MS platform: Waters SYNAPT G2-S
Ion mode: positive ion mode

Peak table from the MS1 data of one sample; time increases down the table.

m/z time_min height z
155.086 6.25 4.4e4 -
419.131 6.25 3.5e4 -
354.100 6.25 2.6e4 -
175.112 6.25 1.8e4 -
243.100 6.25 1.5e4 -
130.077 6.25 1.5e4 -
411.162 6.25 1.4e4 1
295.205 6.25 1.3e4 -
221.117 6.25 1.1e4 -
297.167 6.25 1.1e4 -
143.086 6.25 1.1e4 -
153.069 6.25 9.0e3 -
133.102 6.25 7.6e3 -
409.146 6.25 6.0e3 -
316.194 6.25 4.9e3 -
283.205 6.25 4.8e3 -
205.159 6.25 4.1e3 -
296.125 6.25 4.0e3 -
288.159 6.31 3.8e5 1
486.173 6.31 7.7e4 1
285.181 6.31 4.0e4 -
310.141 6.31 4.0e4 1
365.120 6.31 3.4e4 -
493.167 6.31 3.3e4 -
177.128 6.31 2.3e4 -
203.071 6.31 1.7e4 -
398.253 6.31 7.0e3 -
505.240 6.31 5.2e3 -
189.090 6.31 4.2e3 -
253.195 6.31 4.1e3 -
201.055 6.40 3.9e4 -
289.219 6.40 1.6e4 -
358.258 6.40 1.5e4 1
413.178 6.40 1.5e4 1
123.117 6.40 1.1e4 -
349.198 6.40 7.7e3 -
151.112 6.40 5.3e3 -
165.091 6.40 4.3e3 -
235.132 6.40 4.3e3 -
342.227 6.40 3.9e3 -
167.086 6.46 1.3e5 1
367.136 6.46 6.1e4 -
165.070 6.46 2.6e4 -
336.217 6.46 1.7e4 -
152.062 6.46 1.6e4 -
199.022 6.46 1.4e4 -
453.173 6.46 1.1e4 -
237.148 6.46 6.9e3 -
181.086 6.46 6.0e3 -
217.159 6.46 5.9e3 -
389.119 6.46 5.9e3 -
235.170 6.46 5.8e3 -
354.228 6.46 4.6e3 -
441.174 6.46 4.3e3 -
415.193 6.46 4.0e3 -
356.243 6.54 1.2e5 1
344.243 6.54 4.0e4 -
529.261 6.54 8.3e3 -
490.207 6.54 8.1e3 -
351.180 6.54 7.1e3 -
425.179 6.54 7.0e3 -
437.178 6.54 6.5e3 -
372.274 6.54 5.7e3 -
239.164 6.54 5.2e3 -
223.170 6.54 4.4e3 -
265.142 6.54 4.1e3 -
567.204 6.60 9.1e5 1
153.128 6.60 2.0e4 -
391.173 6.60 1.4e4 -
135.117 6.60 1.2e4 -
304.191 6.60 6.8e3 -
421.147 6.60 4.2e3 -
344.188 6.60 4.1e3 -
204.087 6.68 1.2e4 -
138.056 6.68 8.1e3 -
549.265 6.68 5.1e3 -
295.151 6.68 4.7e3 -
314.233 6.74 8.4e5 1
459.220 6.74 1.5e4 -
299.198 6.74 1.3e4 -
355.263 6.74 1.1e4 1
453.209 6.74 7.8e3 -
451.193 6.74 7.4e3 -
277.141 6.74 6.1e3 -
316.192 6.74 5.8e3 -
219.175 6.74 5.2e3 -
149.097 6.74 4.9e3 -
373.273 6.74 4.6e3 -
121.102 6.74 4.1e3 -
358.259 6.80 5.3e5 -
338.233 6.80 2.3e4 -
561.341 6.80 1.6e4 -
159.117 6.88 5.5e4 1
257.227 6.88 4.9e4 -
441.209 6.88 3.0e4 1
205.123 6.88 2.0e4 -
274.144 6.88 1.3e4 -
485.235 6.88 1.1e4 -
117.071 6.88 1.1e4 -
163.076 6.88 1.0e4 -
425.215 6.88 8.8e3 -
439.194 6.88 8.7e3 -
229.126 6.88 7.9e3 -
323.183 6.88 5.3e3 -
405.263 6.88 4.8e3 -
265.178 6.88 4.4e3 -
189.164 6.88 4.2e3 -
321.168 6.88 4.1e3 -
209.118 6.94 2.0e5 -
414.301 6.94 4.0e4 1
291.121 6.94 2.5e4 -
251.128 6.94 2.3e4 -
261.110 6.94 1.6e4 -
223.134 6.94 6.3e3 -
179.143 6.94 4.1e3 -
255.211 7.02 6.6e4 -
437.214 7.02 5.9e4 1
413.178 7.02 2.0e4 -
273.221 7.02 1.6e4 -
300.160 7.02 1.3e4 1
203.180 7.02 9.7e3 -
215.180 7.02 4.8e3 -
523.250 7.02 4.8e3 -
322.142 7.02 4.5e3 -
455.225 7.02 4.4e3 -
199.148 7.02 4.0e3 -
391.173 7.08 2.7e4 -
387.142 7.08 2.0e4 -
340.248 7.08 1.5e4 -
263.164 7.08 8.2e3 -
281.174 7.08 5.3e3 -
303.158 7.08 5.3e3 -
395.167 7.08 5.1e3 -
405.152 7.16 1.3e6 1
365.160 7.16 9.0e5 1
161.133 7.16 6.7e5 1
787.314 7.16 3.6e5 1
229.121 7.16 8.0e4 -
593.224 7.16 6.9e4 2
421.125 7.16 5.9e4 1
402.143 7.16 3.8e4 2
119.086 7.16 2.6e4 1
400.197 7.16 2.4e4 -
347.149 7.16 2.4e4 -
207.138 7.16 2.0e4 -
384.275 7.16 1.9e4 -
224.165 7.16 1.8e4 -
314.127 7.16 1.2e4 -
201.128 7.16 1.2e4 -
105.071 7.16 1.1e4 -
283.173 7.16 9.0e3 -
319.154 7.16 8.8e3 -
203.143 7.16 7.5e3 -
821.249 7.16 7.0e3 -
803.279 7.16 5.2e3 1
173.133 7.16 4.5e3 -
141.019 7.16 4.4e3 -
211.063 7.22 1.1e4 -
809.296 7.22 7.1e3 1
361.096 7.22 6.1e3 -
339.178 7.22 6.1e3 -
513.267 7.22 4.9e3 -
443.226 7.22 4.7e3 -
342.264 7.28 2.2e4 1
357.279 7.28 9.4e3 -
427.134 7.28 6.3e3 -
455.225 7.28 4.1e3 -
416.316 7.36 2.7e4 -
203.180 7.36 4.7e3 -
419.203 7.42 6.0e3 -
237.149 7.50 1.1e4 -
421.219 7.75 7.4e3 -
251.102 7.96 7.2e3 -
285.204 7.96 4.1e3 -
114.067 8.02 1.8e4 -
161.133 8.02 5.7e3 -
253.142 8.02 5.2e3 -
359.240 8.16 2.0e4 1
241.178 8.22 1.3e4 -
332.332 8.22 9.8e3 1
381.109 8.57 6.0e3 -
365.136 8.62 5.6e4 1
360.362 8.62 4.3e3 -
335.125 8.68 2.2e5 -
351.099 8.68 8.3e4 -
610.356 8.68 1.2e4 -
595.346 8.68 1.1e4 -
623.379 8.68 8.2e3 -
639.373 8.68 6.4e3 -
313.235 8.68 6.0e3 -
149.024 8.68 5.0e3 -
301.141 8.76 4.2e4 -
705.420 8.76 1.6e4 -
713.406 8.76 8.0e3 -
703.442 8.76 7.7e3 -
551.321 8.76 5.4e3 1
535.325 8.76 4.8e3 -
661.894 8.82 1.1e4 -
637.403 8.82 9.5e3 -
680.927 8.82 8.2e3 -
